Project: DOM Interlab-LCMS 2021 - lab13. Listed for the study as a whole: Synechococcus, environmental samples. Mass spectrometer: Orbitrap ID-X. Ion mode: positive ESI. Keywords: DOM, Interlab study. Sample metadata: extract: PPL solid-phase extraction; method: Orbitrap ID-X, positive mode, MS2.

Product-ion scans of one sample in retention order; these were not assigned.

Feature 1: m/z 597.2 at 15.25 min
```
80.4=0.07
96.4=0.05
134.0=0.06
146.8=0.08
147.7=0.06
155.8=0.06
173.5=0.06
173.5=0.38
173.6=0.09
183.9=0.06
216.1=0.06
281.6=0.28
282.6=0.69
283.6=0.12
299.6=0.27
309.6=0.22
310.6=0.59
310.6=0.14
311.6=0.21
317.1=0.07
327.7=0.21
328.7=0.11
386.0=0.06
396.9=0.06
566.1=1.00
567.1=0.62
```

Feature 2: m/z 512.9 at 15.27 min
```
89.1=0.87
90.2=0.03
130.2=0.09
133.2=0.77
134.2=0.04
173.5=0.23
177.3=0.19
221.4=0.04
239.4=0.05
274.6=0.03
283.5=0.09
327.5=1.00
328.5=0.22
495.9=0.11
512.9=0.14
```

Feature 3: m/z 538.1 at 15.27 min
```
71.2=0.06
85.2=0.03
146.8=0.03
173.5=0.08
281.6=0.25
282.6=0.86
282.6=0.32
283.6=1.00
284.6=0.12
285.6=0.04
299.6=0.30
300.6=0.36
301.6=0.03
```

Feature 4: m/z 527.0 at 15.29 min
```
89.1=0.61
130.2=0.05
133.2=0.74
134.2=0.05
173.5=0.04
173.5=0.16
177.3=0.18
239.4=0.04
283.5=0.05
327.5=1.00
328.5=0.20
509.9=0.07
527.0=0.12
```

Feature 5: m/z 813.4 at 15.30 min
```
95.2=0.04
173.5=0.04
173.5=0.15
239.5=0.10
257.5=0.03
313.6=1.00
314.6=0.27
465.7=0.03
539.8=0.13
540.8=0.07
552.1=0.43
553.1=0.32
```

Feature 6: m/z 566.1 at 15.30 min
```
281.6=0.33
282.6=1.00
283.6=0.21
299.6=0.33
300.6=0.07
309.6=0.33
310.6=0.98
311.6=0.24
327.7=0.30
328.7=0.08
566.1=0.64
```

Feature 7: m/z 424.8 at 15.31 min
```
89.1=0.65
133.2=0.44
134.2=0.04
151.2=0.04
173.5=0.13
177.3=0.10
195.3=0.10
239.4=1.00
240.4=0.07
343.5=0.09
407.7=0.09
```

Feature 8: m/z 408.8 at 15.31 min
```
89.1=0.45
107.2=0.06
133.2=0.29
146.9=0.03
151.2=0.06
173.5=0.03
177.3=0.06
195.3=1.00
196.3=0.06
197.4=0.03
391.7=0.04
```

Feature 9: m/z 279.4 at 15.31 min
```
57.0=0.20
58.5=0.22
62.3=0.22
90.1=0.25
91.9=0.22
93.6=0.20
111.0=0.22
113.1=0.24
113.9=0.21
144.7=0.24
173.5=0.93
173.5=0.52
180.6=0.23
188.6=0.22
191.1=0.23
193.8=0.20
219.3=0.63
220.3=1.00
277.7=0.25
```

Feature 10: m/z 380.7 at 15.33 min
```
75.9=0.03
78.8=0.03
89.1=0.45
106.1=0.03
107.2=0.04
122.6=0.03
124.8=0.03
133.2=0.29
136.1=0.03
151.2=0.07
173.5=0.15
177.3=0.06
182.1=0.04
195.3=1.00
196.3=0.07
265.4=0.03
287.2=0.04
363.7=0.07
```

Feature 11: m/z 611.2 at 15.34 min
```
173.5=0.06
173.5=0.13
281.6=0.31
282.6=0.80
283.6=0.14
299.6=0.30
300.6=0.07
309.6=0.24
310.6=0.76
311.6=0.14
327.7=0.27
328.7=0.06
566.1=1.00
566.2=0.04
567.1=0.03
567.1=0.57
```

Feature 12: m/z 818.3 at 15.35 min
```
92.6=0.05
93.6=0.05
94.0=0.05
94.9=0.05
96.2=0.04
96.6=0.05
99.6=0.04
101.8=0.06
110.9=0.05
115.8=0.06
117.9=0.05
119.7=0.05
121.1=0.06
121.9=0.06
127.6=0.06
129.9=0.06
130.4=0.07
168.7=0.08
173.5=0.19
173.5=1.00
196.7=0.08
203.1=0.09
222.7=0.07
259.0=0.11
355.8=0.09
592.1=0.31
593.1=0.89
594.1=0.27
```

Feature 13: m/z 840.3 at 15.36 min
```
89.2=0.09
90.0=0.10
97.1=0.10
101.9=0.11
102.4=0.09
111.1=0.13
112.2=0.12
131.8=0.13
134.1=0.14
164.6=0.16
173.5=0.32
173.5=1.00
203.8=0.15
222.2=0.16
252.1=0.17
258.0=0.21
262.5=0.19
313.6=0.66
314.6=0.30
339.6=0.31
340.6=0.24
481.8=0.20
567.9=0.23
583.8=0.42
584.8=0.30
683.6=0.20
794.5=0.21
```

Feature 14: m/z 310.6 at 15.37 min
```
59.1=0.04
62.0=0.03
63.3=0.03
64.0=0.03
69.0=0.03
72.5=0.03
78.4=0.03
94.2=0.04
135.2=0.15
144.5=0.03
146.8=0.05
146.9=0.05
161.3=0.28
173.5=0.06
252.2=0.03
260.7=0.04
262.3=0.03
267.6=0.03
270.5=0.04
294.2=0.04
310.5=0.10
310.6=1.00
```

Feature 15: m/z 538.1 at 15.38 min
```
225.3=0.04
281.6=0.32
282.6=1.00
283.6=0.23
299.6=0.33
300.6=0.07
537.9=0.35
538.1=0.29
```

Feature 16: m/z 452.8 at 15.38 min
```
67.9=0.04
72.1=0.05
74.2=0.04
81.7=0.05
89.1=0.62
90.2=0.08
101.2=0.08
133.2=0.43
134.2=0.09
151.2=0.08
155.1=0.05
173.5=0.19
176.1=0.05
176.1=0.05
177.3=0.13
207.6=0.05
239.4=1.00
240.4=0.48
241.4=0.08
283.5=0.11
371.5=0.08
437.8=0.07
```

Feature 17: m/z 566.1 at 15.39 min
```
173.5=0.05
281.6=0.28
282.6=0.85
282.6=0.31
283.6=0.91
284.6=0.09
299.6=0.29
300.6=0.34
301.6=0.04
309.6=0.25
310.6=0.74
310.6=0.33
311.6=1.00
312.6=0.12
327.7=0.23
328.7=0.33
329.7=0.05
549.1=0.03
```

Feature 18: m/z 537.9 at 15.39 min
```
281.6=0.34
282.6=1.00
283.6=0.10
299.6=0.32
537.9=0.16
538.1=0.46
```

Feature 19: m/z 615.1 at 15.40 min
```
87.1=0.06
89.1=0.98
90.2=0.05
98.7=0.04
119.2=0.05
131.2=0.05
133.2=0.79
139.2=0.04
173.5=0.13
173.5=0.07
173.6=0.05
173.6=0.05
174.2=0.04
177.3=0.24
221.4=0.04
233.7=0.04
294.3=0.04
309.1=0.05
354.1=0.04
371.6=0.05
415.7=1.00
416.7=0.21
440.8=0.04
455.2=0.04
467.8=0.05
598.0=0.06
599.1=0.04
615.1=0.43
```

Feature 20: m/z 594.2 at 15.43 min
```
173.5=0.06
173.5=0.04
309.6=0.34
310.6=1.00
311.6=0.25
327.7=0.34
328.7=0.08
594.2=0.36
```

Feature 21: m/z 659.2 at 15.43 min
```
81.6=0.05
87.1=0.07
89.1=1.00
95.8=0.04
133.2=0.79
173.5=0.37
177.3=0.25
205.1=0.05
313.7=0.06
359.0=0.05
459.7=0.67
460.7=0.12
614.2=0.07
659.2=0.52
```

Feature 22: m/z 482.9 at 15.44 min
```
78.1=0.05
88.8=0.05
89.1=1.00
90.2=0.14
101.2=0.08
113.1=0.05
133.2=0.56
134.2=0.08
146.8=0.07
146.9=0.06
146.9=0.05
173.5=0.11
177.3=0.20
178.3=0.11
188.8=0.06
195.3=0.05
205.8=0.05
239.4=0.08
259.0=0.05
265.5=0.06
283.5=0.86
284.5=0.65
285.5=0.10
327.5=0.09
331.0=0.05
410.8=0.05
441.2=0.05
467.8=0.06
```

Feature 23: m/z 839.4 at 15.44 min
```
93.4=0.07
93.4=0.09
95.2=0.07
109.2=0.05
122.9=0.04
166.0=0.05
173.5=0.11
183.0=0.05
189.4=0.04
244.9=0.05
265.5=0.09
301.5=0.07
313.6=0.69
314.6=0.22
329.4=0.07
339.6=0.49
340.6=0.15
376.3=0.06
498.5=0.06
539.8=0.14
565.9=0.06
566.0=0.09
566.9=0.07
578.1=0.33
579.1=0.39
583.8=1.00
779.9=0.07
839.5=0.06
```

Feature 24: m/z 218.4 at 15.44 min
```
57.1=0.05
62.0=0.02
64.8=0.02
70.1=0.05
70.3=0.02
71.2=0.03
88.2=0.14
89.7=0.02
90.8=0.02
102.2=0.02
102.2=0.02
106.2=0.09
148.1=0.02
161.1=0.02
173.5=0.12
173.5=0.07
199.0=0.02
200.4=0.07
218.4=0.03
218.4=1.00
```

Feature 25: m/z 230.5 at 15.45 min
```
55.5=0.06
57.1=0.07
58.1=0.73
61.7=0.06
62.1=0.17
65.3=0.06
75.0=0.07
95.0=0.06
95.5=0.07
95.7=0.07
101.5=0.07
114.5=0.06
117.7=0.06
125.5=0.07
144.1=0.10
145.1=0.10
173.5=0.56
199.8=0.07
212.4=0.07
230.5=1.00
```

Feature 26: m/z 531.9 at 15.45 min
```
71.2=0.14
73.1=0.09
85.2=0.12
91.1=0.06
97.2=0.13
105.1=0.62
105.7=0.06
106.2=0.08
111.2=0.09
125.2=0.15
126.8=0.07
146.8=0.08
151.2=0.10
153.2=0.06
157.0=0.06
173.5=0.09
203.3=0.14
227.4=0.14
259.4=0.63
313.6=1.00
314.1=0.06
326.0=0.06
345.6=0.11
497.9=0.43
531.9=0.08
531.9=0.06
532.0=0.12
```

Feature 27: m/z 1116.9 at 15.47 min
```
112.0=0.03
113.1=0.04
116.2=0.03
118.5=0.04
120.5=0.04
121.6=0.04
125.7=0.05
138.7=0.04
140.3=0.05
146.1=0.04
161.7=0.05
172.4=0.06
173.5=1.00
177.5=0.05
179.5=0.06
186.8=0.06
274.9=0.05
569.9=0.75
570.9=0.72
588.6=0.07
611.0=0.25
612.0=0.22
907.9=0.08
1108.9=0.06
```

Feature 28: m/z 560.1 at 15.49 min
```
78.4=0.03
89.1=0.03
92.8=0.02
96.3=0.02
108.7=0.02
110.9=0.02
115.1=0.02
121.7=0.02
122.6=0.02
126.5=0.03
151.2=0.02
158.0=0.02
173.5=0.04
173.5=0.11
188.4=0.02
291.6=0.02
321.5=0.02
447.9=0.03
479.0=0.03
560.1=1.00
```

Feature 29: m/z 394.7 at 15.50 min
```
89.1=0.48
107.2=0.06
133.2=0.30
151.2=0.04
177.3=0.05
195.3=1.00
196.3=0.07
```

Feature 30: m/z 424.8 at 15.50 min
```
89.1=0.47
130.2=0.05
133.2=0.38
151.2=0.04
173.5=0.10
173.5=0.13
177.3=0.05
195.3=0.09
239.4=1.00
240.4=0.07
343.5=0.03
407.7=0.12
```

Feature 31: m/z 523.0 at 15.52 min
```
73.7=0.04
75.8=0.04
76.1=0.04
77.1=0.04
85.0=0.04
91.8=0.04
99.3=0.05
106.4=0.04
122.0=0.04
133.3=0.04
151.8=0.04
155.2=0.04
173.5=0.32
196.7=0.05
234.1=0.04
235.5=0.04
249.4=0.05
288.7=0.04
302.5=0.04
311.6=1.00
312.6=0.28
360.0=0.04
474.0=0.04
486.8=0.04
505.9=0.05
523.1=0.46
```

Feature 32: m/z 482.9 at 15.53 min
```
89.1=0.59
130.2=0.06
133.2=0.48
134.2=0.03
173.5=0.07
177.3=0.16
195.3=0.04
239.4=0.05
283.5=1.00
284.5=0.13
465.8=0.05
482.9=0.04
```

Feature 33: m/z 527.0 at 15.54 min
```
89.1=0.65
133.2=0.67
134.2=0.04
173.5=0.05
173.5=0.15
177.3=0.16
221.4=0.04
239.4=0.04
283.5=0.07
327.5=1.00
328.5=0.20
509.9=0.05
510.9=0.04
527.0=0.16
```

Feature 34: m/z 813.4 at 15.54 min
```
95.2=0.03
109.2=0.04
173.5=0.04
239.5=0.05
313.6=0.03
313.6=1.00
314.6=0.27
465.7=0.07
539.8=0.18
540.8=0.06
552.1=0.41
553.1=0.27
```

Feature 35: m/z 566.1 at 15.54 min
```
281.6=0.30
282.6=1.00
283.6=0.18
299.6=0.29
300.6=0.06
309.6=0.29
310.6=0.99
311.6=0.22
327.7=0.28
328.7=0.07
566.1=0.68
```

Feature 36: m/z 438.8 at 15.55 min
```
89.1=0.46
133.2=0.39
151.2=0.04
173.5=0.04
177.3=0.07
195.3=0.03
239.4=1.00
240.4=0.07
357.5=0.09
421.8=0.05
```

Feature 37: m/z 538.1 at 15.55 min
```
173.5=0.18
281.6=0.28
282.6=0.78
282.6=0.33
283.6=1.00
284.6=0.10
299.6=0.28
300.6=0.32
301.6=0.04
```

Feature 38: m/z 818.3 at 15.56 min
```
95.6=0.03
104.8=0.03
106.2=0.03
106.7=0.03
107.6=0.04
126.8=0.04
173.5=0.27
177.9=0.05
180.6=0.05
185.5=0.04
208.2=0.05
257.3=0.05
274.8=0.05
353.6=0.14
393.5=0.05
527.7=0.06
579.9=0.13
580.9=0.07
592.1=1.00
593.1=0.73
818.3=0.58
```

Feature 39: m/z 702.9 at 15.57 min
```
89.1=0.05
91.1=0.13
114.2=0.29
167.2=0.11
173.5=0.06
190.3=0.09
223.3=0.42
224.3=0.05
225.3=0.20
285.3=0.41
286.3=0.07
297.4=0.14
299.4=0.56
300.4=0.13
303.3=0.06
322.4=0.08
355.4=1.00
356.4=0.29
359.4=0.56
360.4=0.16
371.5=0.57
372.5=0.19
373.5=0.08
382.4=0.09
429.5=0.42
430.5=0.19
445.6=0.21
446.6=0.12
```

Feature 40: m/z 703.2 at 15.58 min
```
89.1=0.13
91.1=0.20
114.2=0.39
133.2=0.12
167.2=0.15
173.5=0.15
190.3=0.11
223.3=0.48
224.3=0.14
225.3=0.24
285.3=0.45
286.3=0.22
297.4=0.17
298.4=0.10
299.4=0.55
300.4=0.34
355.4=0.94
356.4=1.00
359.4=0.49
360.4=0.45
371.5=0.58
372.5=0.58
429.5=0.34
430.5=0.54
445.6=0.18
446.6=0.31
503.8=0.14
703.2=0.12
```

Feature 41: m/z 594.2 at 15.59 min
```
173.5=0.04
309.6=0.34
310.6=1.00
311.6=0.22
327.7=0.30
328.7=0.06
594.2=0.36
```

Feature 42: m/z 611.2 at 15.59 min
```
281.6=0.24
282.6=0.54
283.6=0.09
299.6=0.27
300.6=0.05
309.6=0.21
310.6=0.60
311.6=0.09
327.7=0.24
328.7=0.05
566.1=1.00
567.1=0.47
```

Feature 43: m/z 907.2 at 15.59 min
```
114.2=0.12
167.2=0.12
173.5=0.43
173.5=0.09
190.3=0.10
225.3=0.20
239.3=0.53
240.3=0.11
283.5=0.06
285.3=0.16
286.3=0.06
299.4=0.50
300.4=0.19
325.3=0.06
345.3=0.07
355.4=0.62
356.4=0.37
359.4=0.59
360.4=0.24
382.4=0.11
415.4=0.06
429.5=0.59
430.5=0.36
553.0=0.07
583.8=0.25
646.7=0.06
840.3=1.00
859.3=0.06
```

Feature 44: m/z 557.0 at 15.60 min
```
73.3=0.03
87.1=0.06
89.1=0.79
90.2=0.04
123.4=0.04
133.2=0.80
134.2=0.07
146.9=0.06
173.5=0.09
177.3=0.18
221.4=0.04
227.4=0.05
275.6=0.04
283.5=0.05
327.5=0.10
371.6=1.00
372.6=0.20
386.2=0.04
465.4=0.03
540.0=0.07
541.0=0.04
557.0=0.27
```

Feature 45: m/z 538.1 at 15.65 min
```
281.6=0.36
282.6=1.00
283.6=0.21
299.6=0.38
300.6=0.09
538.1=0.40
```

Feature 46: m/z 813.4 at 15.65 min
```
95.2=0.04
109.2=0.03
173.5=0.05
191.2=0.04
239.5=0.07
313.6=0.03
313.6=1.00
314.6=0.27
465.7=0.05
539.8=0.17
540.8=0.06
552.1=0.43
553.1=0.28
```

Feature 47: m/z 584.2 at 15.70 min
```
74.9=0.05
89.1=0.63
95.2=0.05
107.0=0.04
119.1=0.05
133.2=0.62
173.5=0.19
177.3=0.18
206.7=0.05
217.1=0.04
221.4=0.05
281.6=0.17
282.6=0.44
282.6=0.14
283.6=0.48
284.6=0.07
299.6=0.17
300.6=0.20
327.5=0.10
354.4=0.05
371.6=1.00
385.2=0.05
440.9=0.05
450.0=0.04
474.2=0.05
539.1=0.73
540.1=0.15
568.0=0.05
```

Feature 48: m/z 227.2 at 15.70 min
```
77.7=0.05
78.0=0.05
84.7=0.06
91.1=1.00
97.2=0.06
100.2=0.07
102.2=0.07
118.1=0.13
130.8=0.05
135.3=0.06
140.1=0.12
141.1=0.23
142.1=0.08
159.1=0.07
162.1=0.06
173.5=0.23
212.6=0.05
227.4=0.09
```

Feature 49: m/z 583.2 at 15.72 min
```
173.5=0.09
281.6=0.40
282.6=1.00
283.6=0.21
299.6=0.48
300.6=0.10
538.1=0.71
539.1=0.37
```

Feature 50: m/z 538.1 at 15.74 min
```
281.6=0.38
282.6=1.00
283.6=0.21
299.6=0.38
300.6=0.09
538.1=0.38
```

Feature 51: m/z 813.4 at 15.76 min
```
95.2=0.04
173.5=0.07
173.5=0.03
239.5=0.09
313.6=1.00
314.6=0.30
465.7=0.05
539.8=0.16
540.8=0.06
552.1=0.36
553.1=0.32
```
